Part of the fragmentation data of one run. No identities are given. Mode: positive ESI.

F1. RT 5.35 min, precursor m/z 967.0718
m/z | Relative [%]
:--- | :---
924.034 | 6
923.006 | 23
922.132 | 7
922.006 | 100
921.757 | 5
837.359 | 5
789.976 | 11
789.810 | 6
784.064 | 6
677.975 | 14
433.935 | 6
359.947 | 7
321.930 | 10
250.908 | 14

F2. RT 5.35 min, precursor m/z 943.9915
m/z | Relative [%]
:--- | :---
944.004 | 100
928.533 | 35
892.686 | 21
793.509 | 23
771.846 | 21
629.046 | 19
621.031 | 19
510.816 | 27
505.890 | 28
450.843 | 22
437.861 | 27
412.047 | 20
346.934 | 35
282.880 | 28

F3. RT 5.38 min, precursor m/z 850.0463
m/z | Relative [%]
:--- | :---
810.012 | 23
809.046 | 37
809.007 | 24
807.992 | 100
677.983 | 28
675.970 | 34
545.936 | 24
489.013 | 25
475.044 | 29
334.103 | 25
321.145 | 23
317.943 | 27
249.891 | 36
161.026 | 23

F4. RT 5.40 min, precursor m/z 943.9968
m/z | Relative [%]
:--- | :---
944.005 | 100
922.986 | 8
865.933 | 7
821.374 | 8
814.598 | 9
739.846 | 10
683.840 | 9
631.932 | 18
614.280 | 8
577.387 | 13
491.812 | 14
453.167 | 10
432.693 | 15
373.194 | 12

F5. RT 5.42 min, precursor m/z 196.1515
m/z | Relative [%]
:--- | :---
196.151 | 100
175.132 | 34
175.000 | 31
173.135 | 45
166.996 | 31
165.058 | 26
155.119 | 25
153.936 | 31
137.069 | 29
116.962 | 25

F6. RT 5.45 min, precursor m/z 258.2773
m/z | Relative [%]
:--- | :---
258.279 | 100
256.301 | 16
241.218 | 12
240.267 | 15
234.965 | 12
198.936 | 7
169.987 | 14
167.072 | 15
123.114 | 11
109.097 | 12
107.083 | 8

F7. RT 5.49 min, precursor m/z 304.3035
m/z | Relative [%]
:--- | :---
301.917 | 64
288.201 | 43
249.057 | 29
243.959 | 75
239.889 | 64
236.214 | 72
235.202 | 79
220.978 | 90
212.233 | 100
176.954 | 71
165.096 | 23
155.015 | 79

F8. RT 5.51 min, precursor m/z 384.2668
m/z | Relative [%]
:--- | :---
384.265 | 100
367.236 | 10
366.296 | 9
315.032 | 3
314.218 | 5
300.759 | 3
293.212 | 3
285.064 | 6
223.078 | 6
203.052 | 3
199.051 | 5
172.040 | 5
134.982 | 4
120.011 | 6

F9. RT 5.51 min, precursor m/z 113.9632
m/z | Relative [%]
:--- | :---
113.963 | 100
90.959 | 35

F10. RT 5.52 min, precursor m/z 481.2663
m/z | Relative [%]
:--- | :---
450.787 | 19
445.236 | 16
380.694 | 17
359.197 | 34
342.220 | 21
300.185 | 16
283.156 | 50
274.945 | 16
269.143 | 27
253.139 | 22
207.100 | 83
193.113 | 22
177.088 | 100
172.125 | 22

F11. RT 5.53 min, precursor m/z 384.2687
m/z | Relative [%]
:--- | :---
384.265 | 100
366.877 | 11
365.250 | 11
357.263 | 12
343.140 | 11
313.196 | 12
300.815 | 13
293.272 | 17
290.283 | 11
282.241 | 12
260.181 | 14
172.040 | 13
170.101 | 11
133.000 | 11

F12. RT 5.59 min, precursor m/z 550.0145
m/z | Relative [%]
:--- | :---
548.261 | 20
539.500 | 21
538.507 | 25
529.972 | 23
526.987 | 100
474.289 | 21
468.240 | 25
432.005 | 25
415.850 | 21
378.077 | 24
236.909 | 20
217.046 | 21
197.096 | 20
115.959 | 32

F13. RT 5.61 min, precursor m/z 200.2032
m/z | Relative [%]
:--- | :---
200.200 | 100
181.125 | 21
158.966 | 9
158.005 | 9
156.980 | 7

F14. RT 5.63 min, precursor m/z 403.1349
m/z | Relative [%]
:--- | :---
403.133 | 26
398.130 | 63
380.121 | 52
363.116 | 28
362.106 | 44
357.104 | 22
339.094 | 33
277.144 | 28
259.130 | 27
241.122 | 54
229.942 | 32
211.930 | 67
193.918 | 34
113.963 | 100

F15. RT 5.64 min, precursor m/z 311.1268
m/z | Relative [%]
:--- | :---
311.128 | 100
309.197 | 8
291.232 | 8
278.217 | 9
277.219 | 9
193.199 | 11
173.092 | 8
165.030 | 7
142.951 | 10
142.933 | 10
123.013 | 15
99.116 | 8

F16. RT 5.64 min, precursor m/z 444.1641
m/z | Relative [%]
:--- | :---
404.129 | 23
403.134 | 100
398.131 | 15
382.114 | 19
380.116 | 41
378.132 | 13
363.102 | 17
362.113 | 41
260.142 | 20
259.136 | 46
239.130 | 12
211.932 | 64
193.917 | 36
113.964 | 41

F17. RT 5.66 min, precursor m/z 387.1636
m/z | Relative [%]
:--- | :---
382.154 | 13
372.207 | 15
364.149 | 59
359.130 | 13
352.321 | 16
341.127 | 100
324.117 | 14
323.131 | 19
305.108 | 41
284.252 | 16
272.835 | 15
136.921 | 22
129.091 | 15
125.123 | 16

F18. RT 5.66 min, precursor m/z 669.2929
m/z | Relative [%]
:--- | :---
565.310 | 14
404.134 | 11
403.138 | 63
382.114 | 10
380.114 | 25
362.113 | 19
339.096 | 9
309.899 | 10
295.153 | 11
260.134 | 10
259.136 | 12
225.073 | 9
211.929 | 100
193.923 | 31

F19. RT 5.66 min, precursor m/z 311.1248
m/z | Relative [%]
:--- | :---
311.127 | 100
295.229 | 18
293.207 | 18
245.185 | 19
219.173 | 20
142.937 | 19
85.099 | 54

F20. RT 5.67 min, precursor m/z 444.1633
m/z | Relative [%]
:--- | :---
405.134 | 30
403.135 | 79
398.137 | 79
382.150 | 36
381.119 | 41
380.114 | 87
375.245 | 35
364.108 | 43
362.110 | 41
300.162 | 100
277.140 | 34
259.135 | 95
211.930 | 76
113.964 | 88

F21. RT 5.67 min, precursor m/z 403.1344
m/z | Relative [%]
:--- | :---
398.127 | 19
380.117 | 100
375.110 | 45
362.121 | 18
357.101 | 28
323.172 | 20
301.176 | 23
300.159 | 47
239.107 | 28
229.945 | 53
211.931 | 94
193.921 | 36
155.997 | 19
113.964 | 47

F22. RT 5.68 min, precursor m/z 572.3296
m/z | Relative [%]
:--- | :---
427.041 | 9
349.014 | 9
345.038 | 6
343.972 | 6
330.181 | 15
311.125 | 7
309.910 | 6
307.151 | 12
291.182 | 5
290.154 | 7
289.143 | 100
196.936 | 10
179.107 | 8
178.075 | 9

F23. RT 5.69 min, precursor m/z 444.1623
m/z | Relative [%]
:--- | :---
405.143 | 33
404.146 | 28
403.134 | 62
382.116 | 36
381.123 | 41
380.117 | 100
377.139 | 32
362.114 | 30
300.161 | 35
277.146 | 30
241.121 | 45
211.935 | 66
131.966 | 33
113.961 | 42

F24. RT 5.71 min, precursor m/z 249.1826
m/z | Relative [%]
:--- | :---
249.183 | 71
221.128 | 4
176.123 | 17
163.103 | 4
161.097 | 100
134.064 | 5

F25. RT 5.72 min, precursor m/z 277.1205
m/z | Relative [%]
:--- | :---
277.122 | 100
274.908 | 9
260.928 | 3
257.198 | 2
235.188 | 12
229.997 | 12
222.120 | 3
194.089 | 11
188.101 | 3
181.115 | 12
145.098 | 9

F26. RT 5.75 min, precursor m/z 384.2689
m/z | Relative [%]
:--- | :---
384.274 | 100
382.246 | 12
362.933 | 11
339.070 | 13
337.998 | 12
313.221 | 15
281.262 | 14
275.077 | 14
225.159 | 13
216.068 | 12
199.052 | 13
182.151 | 13
137.993 | 12
129.055 | 11

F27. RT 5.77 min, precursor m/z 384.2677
m/z | Relative [%]
:--- | :---
384.266 | 100
360.242 | 19
357.259 | 20
349.799 | 18
346.010 | 17
344.803 | 23
326.340 | 21
325.183 | 18
323.217 | 24
319.270 | 20
254.027 | 18
170.077 | 27
167.143 | 20
99.079 | 20

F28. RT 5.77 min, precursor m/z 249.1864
m/z | Relative [%]
:--- | :---
249.188 | 100
240.893 | 16
233.182 | 21
227.921 | 21
191.106 | 18
179.996 | 14
178.110 | 25
176.122 | 42
161.111 | 14
161.090 | 34
160.125 | 79
145.101 | 19
133.100 | 29
126.094 | 25

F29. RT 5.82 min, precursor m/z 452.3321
m/z | Relative [%]
:--- | :---
452.329 | 100
436.831 | 5
425.327 | 4
408.015 | 5
389.946 | 4
359.175 | 4
319.191 | 4
266.136 | 7
262.110 | 6
211.052 | 11
185.037 | 4
141.137 | 4
140.143 | 7
123.114 | 8

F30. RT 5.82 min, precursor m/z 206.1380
m/z | Relative [%]
:--- | :---
206.135 | 100
189.131 | 36
184.174 | 40
165.946 | 30

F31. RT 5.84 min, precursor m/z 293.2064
m/z | Relative [%]
:--- | :---
293.206 | 100
290.809 | 4
277.183 | 10
260.860 | 8
257.219 | 7
251.156 | 7
245.187 | 6
241.196 | 8
235.167 | 9
229.159 | 8
221.115 | 13
207.169 | 6
115.960 | 5

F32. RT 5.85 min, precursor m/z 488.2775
m/z | Relative [%]
:--- | :---
449.036 | 24
426.083 | 21
380.214 | 24
359.203 | 31
315.176 | 23
286.171 | 27
283.151 | 60
236.983 | 24
228.122 | 24
222.214 | 31
207.099 | 100
179.178 | 24
177.086 | 88
157.123 | 27

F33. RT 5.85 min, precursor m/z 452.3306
m/z | Relative [%]
:--- | :---
452.336 | 100
396.134 | 21
352.850 | 31
313.106 | 18
306.121 | 23
246.069 | 17
197.890 | 23
186.917 | 25
184.065 | 24
177.087 | 19
168.916 | 19
141.150 | 22
140.141 | 29
101.070 | 22

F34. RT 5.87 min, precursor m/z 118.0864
m/z | Relative [%]
:--- | :---
118.339 | 3
118.087 | 100
117.956 | 12

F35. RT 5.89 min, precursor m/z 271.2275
m/z | Relative [%]
:--- | :---
271.224 | 100
259.960 | 11
253.254 | 14
235.246 | 15
235.203 | 23
230.140 | 11
225.222 | 12
219.210 | 8
201.089 | 18
157.072 | 22
125.133 | 15
116.970 | 16
95.098 | 15

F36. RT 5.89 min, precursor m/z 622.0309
m/z | Relative [%]
:--- | :---
622.031 | 100
540.007 | 7
482.998 | 4
477.985 | 5
477.004 | 4
395.963 | 4
331.959 | 4
327.979 | 4
321.244 | 4
287.954 | 6
286.951 | 4
283.154 | 4
268.914 | 4
203.986 | 4

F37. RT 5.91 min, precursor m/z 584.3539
m/z | Relative [%]
:--- | :---
581.901 | 12
568.741 | 9
560.209 | 9
454.245 | 32
397.241 | 10
319.230 | 9
286.048 | 12
256.006 | 11
163.082 | 14
132.119 | 22
131.117 | 100
131.097 | 9
121.061 | 9
114.090 | 18

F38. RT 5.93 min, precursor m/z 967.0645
m/z | Relative [%]
:--- | :---
922.013 | 100
917.247 | 7
909.842 | 12
905.327 | 8
790.997 | 9
750.361 | 7
668.344 | 7
643.000 | 13
575.168 | 7
573.875 | 11
486.974 | 9
426.293 | 7
420.950 | 11
418.214 | 8

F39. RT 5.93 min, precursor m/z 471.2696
m/z | Relative [%]
:--- | :---
442.843 | 14
436.342 | 13
431.948 | 20
428.006 | 18
425.316 | 21
392.196 | 15
316.162 | 17
297.109 | 18
271.009 | 13
268.228 | 100
262.066 | 19
149.099 | 18
142.020 | 31
93.071 | 32

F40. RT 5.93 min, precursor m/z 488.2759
m/z | Relative [%]
:--- | :---
377.213 | 7
364.191 | 7
359.207 | 43
315.175 | 36
285.165 | 21
284.148 | 14
283.150 | 100
269.132 | 18
254.147 | 8
253.139 | 23
239.123 | 15
207.098 | 55
193.083 | 10
177.088 | 44

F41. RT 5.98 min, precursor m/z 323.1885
m/z | Relative [%]
:--- | :---
321.237 | 42
294.055 | 13
282.325 | 17
276.222 | 10
257.969 | 8
245.158 | 8
209.188 | 6
155.003 | 16
139.114 | 6
137.992 | 15
136.990 | 100
135.082 | 15
99.118 | 10
85.102 | 41

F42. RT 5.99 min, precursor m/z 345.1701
m/z | Relative [%]
:--- | :---
345.167 | 100
328.043 | 16
309.295 | 20
309.269 | 15
307.265 | 15
216.170 | 13
201.128 | 6
176.980 | 20
172.953 | 6
158.976 | 50
135.083 | 21
132.103 | 14
131.927 | 23
83.088 | 21

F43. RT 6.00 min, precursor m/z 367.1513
m/z | Relative [%]
:--- | :---
367.149 | 100
365.278 | 9
365.133 | 23
365.088 | 10
327.191 | 10
305.264 | 9
279.215 | 11
252.966 | 12
247.026 | 12
216.993 | 11
198.963 | 11
193.152 | 10
180.063 | 10
112.026 | 10

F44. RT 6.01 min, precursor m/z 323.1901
m/z | Relative [%]
:--- | :---
321.240 | 24
305.251 | 17
298.039 | 11
283.065 | 16
282.315 | 15
281.876 | 15
245.223 | 9
193.195 | 16
183.170 | 12
154.999 | 57
136.989 | 100
136.971 | 22
133.101 | 15
113.125 | 23

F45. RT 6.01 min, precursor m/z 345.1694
m/z | Relative [%]
:--- | :---
345.171 | 100
343.255 | 35
327.267 | 42
287.212 | 37
284.213 | 41
239.122 | 39
176.984 | 77
151.141 | 35
143.087 | 41
121.031 | 51
115.079 | 43
109.101 | 39
105.035 | 44
95.020 | 46

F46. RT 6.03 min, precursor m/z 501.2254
m/z | Relative [%]
:--- | :---
501.225 | 100
440.148 | 3
414.855 | 3
346.206 | 3
335.042 | 4
334.040 | 12
333.038 | 40
283.161 | 3
282.142 | 3
267.111 | 3
265.080 | 3
254.145 | 3
253.141 | 6
239.126 | 3

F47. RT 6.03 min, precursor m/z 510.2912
m/z | Relative [%]
:--- | :---
493.288 | 10
419.887 | 11
364.178 | 20
360.202 | 14
359.196 | 71
335.147 | 10
330.184 | 11
283.154 | 85
253.135 | 33
237.108 | 18
207.097 | 100
177.087 | 90
163.070 | 15
75.042 | 14

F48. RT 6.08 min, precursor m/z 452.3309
m/z | Relative [%]
:--- | :---
452.329 | 100
446.155 | 11
445.151 | 11
435.213 | 10
427.144 | 9
410.125 | 11
341.239 | 11
323.230 | 9
296.011 | 10
273.106 | 11
257.108 | 8
140.141 | 15
99.098 | 11
95.090 | 12

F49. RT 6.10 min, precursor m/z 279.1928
m/z | Relative [%]
:--- | :---
279.192 | 100
275.143 | 14
245.225 | 27
213.925 | 16
209.056 | 17
195.176 | 18
193.159 | 18
191.081 | 18
149.024 | 58
139.039 | 23
137.091 | 14
112.074 | 19
107.085 | 17
95.084 | 20

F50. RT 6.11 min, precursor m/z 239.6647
m/z | Relative [%]
:--- | :---
223.215 | 27
218.135 | 100
205.191 | 38
204.099 | 14
198.903 | 50
196.976 | 47
192.179 | 47
190.014 | 21
174.076 | 67
150.029 | 55
113.098 | 45

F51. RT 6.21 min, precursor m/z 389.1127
m/z | Relative [%]
:--- | :---
369.157 | 27
301.072 | 29
299.060 | 38
297.088 | 58
283.026 | 27
281.049 | 29
224.064 | 33
223.063 | 100
208.028 | 29
207.031 | 60
175.019 | 27
168.058 | 28
167.054 | 40
111.113 | 28

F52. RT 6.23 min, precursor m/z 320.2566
m/z | Relative [%]
:--- | :---
317.130 | 30
303.231 | 36
299.019 | 36
298.168 | 68
295.946 | 42
293.154 | 51
279.207 | 16
276.163 | 48
275.149 | 45
257.142 | 37
239.130 | 100
230.056 | 53
201.110 | 81
82.944 | 55

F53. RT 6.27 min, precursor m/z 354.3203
m/z | Relative [%]
:--- | :---
354.320 | 62
352.217 | 22
337.177 | 28
332.314 | 28
331.298 | 100
313.291 | 26
313.189 | 30
296.288 | 23
295.280 | 27
282.241 | 26
277.213 | 21
264.237 | 25
152.063 | 20
131.087 | 24

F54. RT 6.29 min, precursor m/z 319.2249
m/z | Relative [%]
:--- | :---
319.228 | 100
317.214 | 9
316.126 | 7
301.225 | 4
280.190 | 3
279.997 | 5
270.112 | 7
263.128 | 7
237.161 | 5
211.116 | 6
151.102 | 5
139.110 | 20
133.066 | 9

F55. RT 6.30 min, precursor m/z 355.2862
m/z | Relative [%]
:--- | :---
355.290 | 100
338.336 | 13
331.307 | 26
319.277 | 16
267.076 | 14
259.210 | 13
207.126 | 15
183.174 | 22
179.181 | 13
175.151 | 12
163.147 | 22
137.129 | 14
129.114 | 15
115.074 | 24

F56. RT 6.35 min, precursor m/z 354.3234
m/z | Relative [%]
:--- | :---
347.122 | 95
331.307 | 94
317.224 | 95
317.162 | 52
315.198 | 75
313.297 | 84
312.274 | 74
308.222 | 54
285.266 | 61
277.216 | 68
121.080 | 61
107.077 | 89
99.062 | 71
85.064 | 100

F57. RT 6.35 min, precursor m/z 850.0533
m/z | Relative [%]
:--- | :---
813.388 | 27
811.009 | 30
808.032 | 68
807.992 | 100
693.991 | 26
563.962 | 37
452.931 | 38
431.244 | 26
424.181 | 25
348.980 | 31
341.235 | 28
301.017 | 29
179.078 | 38
175.145 | 28

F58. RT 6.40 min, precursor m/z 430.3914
m/z | Relative [%]
:--- | :---
430.393 | 100
428.384 | 17
428.250 | 33
416.052 | 22
390.822 | 24
365.269 | 15
333.279 | 16
312.296 | 24
311.294 | 85
303.181 | 16
191.176 | 21
190.038 | 19
188.036 | 20
187.038 | 18

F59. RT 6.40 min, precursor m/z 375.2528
m/z | Relative [%]
:--- | :---
375.252 | 100
373.220 | 6
357.236 | 5
356.295 | 10
339.291 | 5
315.185 | 6
297.250 | 8
233.155 | 5
229.182 | 6
228.127 | 3
165.091 | 10
123.121 | 8
115.963 | 3
113.033 | 8

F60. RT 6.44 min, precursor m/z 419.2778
m/z | Relative [%]
:--- | :---
419.274 | 100
417.258 | 10
399.266 | 5
385.273 | 6
381.184 | 5
379.130 | 6
377.967 | 6
377.212 | 6
358.240 | 6
295.204 | 7
283.154 | 6
205.010 | 7
191.039 | 7
80.948 | 8

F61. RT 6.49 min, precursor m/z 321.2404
m/z | Relative [%]
:--- | :---
321.239 | 100
319.228 | 13
305.043 | 2
304.261 | 5
285.241 | 11
262.874 | 5
262.179 | 4
228.057 | 3
111.119 | 4
107.086 | 6

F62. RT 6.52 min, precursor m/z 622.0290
m/z | Relative [%]
:--- | :---
622.027 | 100
594.344 | 4
540.005 | 11
391.973 | 4
335.248 | 3
322.230 | 8
321.241 | 9
299.213 | 3
291.930 | 6
289.944 | 7
268.987 | 5
268.175 | 5
239.121 | 4
229.923 | 4

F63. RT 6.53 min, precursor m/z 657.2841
m/z | Relative [%]
:--- | :---
456.239 | 5
455.247 | 25
454.241 | 100
286.055 | 52
270.057 | 5
268.045 | 16
251.013 | 5
212.018 | 4
187.021 | 5

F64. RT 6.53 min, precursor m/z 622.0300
m/z | Relative [%]
:--- | :---
622.030 | 100
540.014 | 4
497.732 | 4
479.004 | 5
415.965 | 5
393.967 | 9
373.968 | 4
331.953 | 4
323.115 | 4
322.232 | 11
321.246 | 7
311.943 | 5
227.924 | 4
221.949 | 4

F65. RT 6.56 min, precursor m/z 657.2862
m/z | Relative [%]
:--- | :---
655.304 | 17
456.234 | 24
455.246 | 43
454.239 | 100
350.796 | 8
340.177 | 10
339.156 | 32
287.058 | 23
286.061 | 57
281.753 | 8
268.040 | 18
245.221 | 8
212.013 | 9
188.915 | 9

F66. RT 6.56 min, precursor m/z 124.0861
m/z | Relative [%]
:--- | :---
124.085 | 100
97.074 | 21

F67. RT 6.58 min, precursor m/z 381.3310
m/z | Relative [%]
:--- | :---
381.327 | 100
379.314 | 7
363.308 | 11
359.220 | 11
355.301 | 9
352.165 | 7
343.225 | 15
340.165 | 9
339.157 | 11
322.243 | 24
321.233 | 14
290.183 | 8
201.972 | 7
104.068 | 9

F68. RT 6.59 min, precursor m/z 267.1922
m/z | Relative [%]
:--- | :---
267.191 | 100
249.260 | 14
213.082 | 10
209.046 | 9
194.149 | 9
179.138 | 9
156.136 | 10

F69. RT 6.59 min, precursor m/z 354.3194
m/z | Relative [%]
:--- | :---
354.317 | 100
349.312 | 30
337.275 | 30
332.307 | 51
332.150 | 29
319.293 | 33
313.295 | 43
296.058 | 34
282.982 | 29
210.095 | 30
202.050 | 46
171.117 | 34
165.088 | 41
137.010 | 42

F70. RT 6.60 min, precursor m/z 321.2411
m/z | Relative [%]
:--- | :---
321.239 | 100
304.270 | 2
298.995 | 2
259.038 | 1
247.236 | 2
232.994 | 3
208.140 | 1
183.029 | 2
170.952 | 1
111.120 | 4

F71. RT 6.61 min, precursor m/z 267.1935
m/z | Relative [%]
:--- | :---
267.194 | 100
265.179 | 6
247.249 | 4
245.928 | 7
233.229 | 5
227.208 | 4
224.194 | 8
193.192 | 5
181.809 | 6
177.127 | 5
123.123 | 8
114.045 | 6
97.003 | 6
87.080 | 10

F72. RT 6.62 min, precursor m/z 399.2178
m/z | Relative [%]
:--- | :---
399.213 | 100
397.261 | 5
381.242 | 7
381.028 | 7
379.195 | 5
314.182 | 7
313.183 | 9
256.134 | 7
229.115 | 5
204.944 | 6
159.006 | 11
155.067 | 4
125.002 | 6
85.116 | 5

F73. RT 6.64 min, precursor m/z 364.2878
m/z | Relative [%]
:--- | :---
321.237 | 27
320.242 | 21
319.255 | 16
319.217 | 20
246.865 | 13
242.223 | 13
237.099 | 12
231.014 | 15
197.042 | 31
179.033 | 55
175.976 | 13
161.026 | 100
147.117 | 13
133.082 | 16

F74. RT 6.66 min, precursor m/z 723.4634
m/z | Relative [%]
:--- | :---
605.422 | 9
593.947 | 9
559.907 | 10
524.961 | 9
441.169 | 12
436.914 | 9
427.206 | 9
426.215 | 28
425.214 | 100
409.274 | 9
396.141 | 10
359.205 | 12
349.267 | 10
238.956 | 12

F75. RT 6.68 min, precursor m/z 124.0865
m/z | Relative [%]
:--- | :---
124.086 | 100
123.124 | 2
123.088 | 16

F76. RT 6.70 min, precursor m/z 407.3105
m/z | Relative [%]
:--- | :---
407.307 | 53
387.194 | 26
373.321 | 19
368.383 | 26
357.214 | 21
297.156 | 26
271.222 | 31
264.266 | 31
259.963 | 21
229.006 | 20
207.012 | 20
184.074 | 100
139.115 | 19
133.084 | 20

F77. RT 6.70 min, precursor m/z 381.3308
m/z | Relative [%]
:--- | :---
381.328 | 100
379.266 | 6
364.315 | 6
363.321 | 9
355.945 | 7
327.270 | 7
283.218 | 8
283.084 | 7
262.093 | 6
256.110 | 7
237.184 | 5
197.056 | 5
129.044 | 7
124.036 | 5

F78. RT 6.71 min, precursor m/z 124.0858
m/z | Relative [%]
:--- | :---
124.088 | 100
113.963 | 12

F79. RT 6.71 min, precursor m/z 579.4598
m/z | Relative [%]
:--- | :---
541.413 | 10
538.658 | 14
537.327 | 10
339.220 | 13
322.233 | 21
321.358 | 11
321.242 | 100
320.221 | 16
319.224 | 12
305.207 | 10
301.203 | 9
291.229 | 10
281.209 | 14
156.013 | 12

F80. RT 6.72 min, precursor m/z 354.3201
m/z | Relative [%]
:--- | :---
335.261 | 14
332.307 | 45
331.303 | 100
321.280 | 13
320.260 | 11
313.288 | 10
313.219 | 11
275.243 | 18
261.260 | 20
194.920 | 11
153.161 | 21
129.073 | 25
112.120 | 16
101.039 | 22

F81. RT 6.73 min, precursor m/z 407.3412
m/z | Relative [%]
:--- | :---
398.843 | 26
398.357 | 26
361.245 | 28
349.161 | 16
305.247 | 31
303.130 | 18
293.257 | 16
280.158 | 18
277.152 | 25
264.270 | 100
186.073 | 18
185.081 | 18
184.072 | 99
157.005 | 23

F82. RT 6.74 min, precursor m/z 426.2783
m/z | Relative [%]
:--- | :---
426.277 | 100
424.306 | 2
423.296 | 1
383.312 | 2
383.226 | 2
316.190 | 2
313.190 | 2
258.092 | 10
240.078 | 1
199.050 | 3
199.021 | 1
184.075 | 1
114.092 | 23
97.099 | 2

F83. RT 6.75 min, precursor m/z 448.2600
m/z | Relative [%]
:--- | :---
448.258 | 100
446.302 | 8
429.285 | 8
421.247 | 16
419.811 | 11
405.135 | 9
401.365 | 9
289.181 | 10
263.064 | 10
262.027 | 9
246.065 | 11
240.138 | 12
234.065 | 10
141.090 | 12

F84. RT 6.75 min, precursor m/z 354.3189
m/z | Relative [%]
:--- | :---
354.319 | 78
337.275 | 53
336.309 | 19
332.300 | 23
331.304 | 100
313.286 | 31
293.251 | 18
278.282 | 21
252.277 | 32
239.150 | 25
197.153 | 17
191.141 | 27
131.084 | 17
97.047 | 31

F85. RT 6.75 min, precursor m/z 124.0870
m/z | Relative [%]
:--- | :---
124.087 | 100
102.956 | 25

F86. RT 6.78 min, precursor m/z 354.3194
m/z | Relative [%]
:--- | :---
354.314 | 100
352.182 | 21
350.321 | 15
337.148 | 21
335.292 | 20
332.303 | 16
331.302 | 71
330.199 | 27
322.660 | 22
314.293 | 42
313.291 | 23
313.206 | 17
295.282 | 32
204.089 | 17

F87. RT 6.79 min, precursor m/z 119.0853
m/z | Relative [%]
:--- | :---
119.086 | 100
91.056 | 28

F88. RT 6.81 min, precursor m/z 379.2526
m/z | Relative [%]
:--- | :---
377.274 | 45
364.309 | 20
229.977 | 23
211.028 | 19
206.996 | 20
194.055 | 45
193.051 | 85
175.083 | 21
175.043 | 86
169.201 | 19
120.997 | 26
103.075 | 22
103.021 | 100
99.102 | 20

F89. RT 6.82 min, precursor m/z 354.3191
m/z | Relative [%]
:--- | :---
354.316 | 100
352.318 | 20
345.173 | 10
337.278 | 16
335.294 | 10
333.305 | 17
331.353 | 15
331.305 | 44
330.897 | 13
295.250 | 12
254.870 | 13
242.855 | 11
155.125 | 10
147.081 | 17

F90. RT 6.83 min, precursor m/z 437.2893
m/z | Relative [%]
:--- | :---
421.268 | 55
405.252 | 46
403.241 | 100
402.937 | 51
363.212 | 49
361.262 | 61
361.241 | 69
288.742 | 49
235.058 | 45
217.059 | 48
193.054 | 66
190.965 | 48
113.058 | 51
95.084 | 57

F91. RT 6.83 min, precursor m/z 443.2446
m/z | Relative [%]
:--- | :---
443.245 | 100
441.286 | 2
408.292 | 2
397.247 | 2
385.202 | 12
381.308 | 3
369.204 | 3
305.151 | 2
287.136 | 2
234.963 | 2
224.105 | 2
223.130 | 2
217.021 | 2
80.949 | 3

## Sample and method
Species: Homo sapiens
Mass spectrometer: maXis
Preparation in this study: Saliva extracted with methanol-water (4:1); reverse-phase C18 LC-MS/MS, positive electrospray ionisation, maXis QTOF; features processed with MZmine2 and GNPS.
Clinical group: severe dental caries
Method: C18 reverse phase, ESI positive, maXis
Extract: methanol-water (4:1)
Material: saliva
Dentition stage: Mixed
Data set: Children Saliva
